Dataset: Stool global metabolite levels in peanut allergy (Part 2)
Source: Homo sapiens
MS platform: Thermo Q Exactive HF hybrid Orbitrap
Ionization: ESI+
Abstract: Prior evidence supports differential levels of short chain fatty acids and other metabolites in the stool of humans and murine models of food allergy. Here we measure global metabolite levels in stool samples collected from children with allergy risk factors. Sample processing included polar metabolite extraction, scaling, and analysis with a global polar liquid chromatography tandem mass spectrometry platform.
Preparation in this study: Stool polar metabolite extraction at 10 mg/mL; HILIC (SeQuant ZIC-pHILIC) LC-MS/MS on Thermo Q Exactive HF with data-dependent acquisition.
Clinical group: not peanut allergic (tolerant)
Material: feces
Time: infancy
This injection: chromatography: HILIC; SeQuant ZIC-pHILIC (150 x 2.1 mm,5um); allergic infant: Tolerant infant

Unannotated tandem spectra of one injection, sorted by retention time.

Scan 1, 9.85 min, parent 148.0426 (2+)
Ion m/z	height
89.0489	100
148.0429	87
74.0067	71
60.0817	66
120.0117	48
88.0481	40
85.0656	26
102.0919	23
61.0850	20
84.0815	17

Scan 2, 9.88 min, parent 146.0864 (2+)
Ion m/z	height
87.0448	100
60.0817	52

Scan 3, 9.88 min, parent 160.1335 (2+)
Ion m/z	height
160.1334	100
55.0552	18
101.0603	18
60.0817	17
96.0814	10
142.0863	7
59.0500	4
83.0500	4
114.0555	3
114.0917	3

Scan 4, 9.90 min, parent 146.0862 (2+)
Ion m/z	height
87.0448	100
60.0817	51

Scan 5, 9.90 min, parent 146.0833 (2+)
Ion m/z	height
87.0448	100
60.0817	53

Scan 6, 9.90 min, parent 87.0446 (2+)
Ion m/z	height
87.0448	100
82.2866	2
82.3674	2
96.2199	2
99.1443	2
78.8254	2
82.5524	2
82.3140	2
78.8063	2
78.7757	2

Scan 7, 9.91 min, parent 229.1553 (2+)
Ion m/z	height
229.1549	100
70.0659	22
142.0864	7
58.0661	2
60.0816	2
96.0813	2
114.0555	1
68.0504	1
114.0921	1
59.0739	1

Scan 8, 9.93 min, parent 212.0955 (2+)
Ion m/z	height
212.0953	100
72.0816	4
58.0661	4
123.0113	3
90.0921	3
88.0766	2
59.0501	1
168.0690	1

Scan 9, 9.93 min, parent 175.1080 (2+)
Ion m/z	height
70.0660	100
112.0762	96
175.1079	26
129.1025	11
116.0711	11

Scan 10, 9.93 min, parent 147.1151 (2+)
Ion m/z	height
88.0481	100
87.0447	76
60.0817	52
61.0850	36
61.0787	5

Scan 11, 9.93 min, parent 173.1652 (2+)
Ion m/z	height
173.1651	100
114.1282	11
128.1073	11
86.0971	11
69.0705	3
70.0659	2
156.0662	2
60.0453	2
114.0917	1
72.0452	1

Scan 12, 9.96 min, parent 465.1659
Ion m/z	height
244.0795	100
226.0692	3
